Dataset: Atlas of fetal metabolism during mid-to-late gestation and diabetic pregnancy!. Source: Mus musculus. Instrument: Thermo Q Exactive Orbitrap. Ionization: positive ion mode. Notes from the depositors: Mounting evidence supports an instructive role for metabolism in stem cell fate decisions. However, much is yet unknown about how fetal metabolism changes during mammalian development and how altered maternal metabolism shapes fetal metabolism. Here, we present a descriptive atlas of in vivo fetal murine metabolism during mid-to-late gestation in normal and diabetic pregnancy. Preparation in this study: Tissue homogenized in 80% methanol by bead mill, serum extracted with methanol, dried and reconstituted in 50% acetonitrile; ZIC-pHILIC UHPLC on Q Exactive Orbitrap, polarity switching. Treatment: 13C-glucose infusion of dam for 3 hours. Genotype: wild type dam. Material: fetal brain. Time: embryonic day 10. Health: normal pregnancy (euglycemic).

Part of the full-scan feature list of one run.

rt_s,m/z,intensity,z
254,281.1399,6.7e4,-
254,101.0601,6.4e4,-
254,252.1246,5.5e4,-
254,257.0843,4.1e4,-
254,365.0955,3.8e4,-
254,168.1228,3.1e4,-
254,254.1400,2.9e4,-
254,328.1768,2.4e4,-
254,263.0361,2.2e4,-
254,384.2030,2.1e4,-
254,297.1699,2.0e4,-
254,299.1624,2.0e4,-
254,303.1216,1.9e4,-
254,251.1280,1.8e4,-
254,104.0593,1.8e4,-
254,104.0427,1.8e4,-
254,280.1435,1.7e4,-
254,71.0498,1.7e4,-
254,366.0986,1.6e4,-
254,171.0881,1.6e4,-
254,344.1171,1.5e4,-
254,440.0623,1.5e4,-
254,241.1278,1.3e4,-
254,330.0591,1.2e4,-
258,212.0134,1.0e5,-
258,227.1386,2.6e4,-
258,132.1152,2.2e4,-
258,137.1244,2.1e4,-
258,255.1346,1.7e4,-
258,201.1232,1.4e4,-
258,156.0290,1.3e4,-
258,171.0534,1.2e4,-
258,235.1690,8.8e3,-
261,212.1299,1.2e5,-
261,132.0610,7.6e4,-
261,573.1728,5.4e4,1
261,174.0759,4.6e4,-
261,129.1024,4.0e4,-
261,137.0975,3.7e4,-
261,148.0966,3.1e4,-
261,384.0671,2.9e4,-
261,83.0497,1.7e4,-
261,212.0782,1.7e4,-
261,103.0506,1.6e4,-
264,137.0457,1.5e5,1
264,193.0946,1.2e5,-
264,268.1750,1.1e5,-
264,298.1854,1.1e5,1
264,132.1414,9.8e4,-
264,262.1645,8.9e4,1
264,132.0962,6.0e4,-
264,212.0812,3.4e4,-
264,350.1439,2.8e4,-
264,372.1481,2.3e4,-
264,367.1021,2.1e4,-
264,412.2338,1.9e4,-
264,253.1286,1.7e4,-
264,239.1020,1.6e4,-
264,601.3325,1.3e4,-
264,387.1524,1.2e4,-
264,144.1477,9.5e3,-
264,183.1015,9.4e3,-
268,217.0679,1.2e5,-
268,200.1757,7.8e4,-
268,231.1076,3.5e4,-
268,268.1397,2.4e4,-
268,120.1020,2.1e4,-
268,371.2363,1.9e4,-
268,136.0755,1.8e4,-
268,221.0916,1.8e4,-
268,258.0944,1.7e4,-
268,110.0351,1.6e4,-
268,104.0425,1.5e4,-
268,256.0964,1.1e4,-
268,184.0606,1.0e4,-
271,197.1131,1.1e5,-
271,132.0846,1.1e5,-
271,204.0895,8.6e4,1
271,132.1065,6.9e4,-
271,132.1206,5.2e4,-
271,168.0766,5.0e4,-
271,133.0991,4.5e4,-
271,231.0737,4.2e4,-
271,76.0763,4.0e4,-
271,192.0653,3.2e4,-
271,85.0281,2.9e4,-
271,132.0945,2.7e4,-
271,176.0656,2.5e4,-
271,132.1118,2.2e4,-
271,204.0808,1.8e4,-
271,168.0402,1.5e4,-
271,117.1389,1.4e4,-
271,206.1379,1.3e4,-
271,122.0602,1.1e4,-
274,126.0775,1.3e5,-
274,204.1522,6.0e4,-
274,204.1149,5.3e4,-
274,132.1225,3.2e4,-
274,204.1359,3.2e4,-
274,198.0871,2.8e4,-
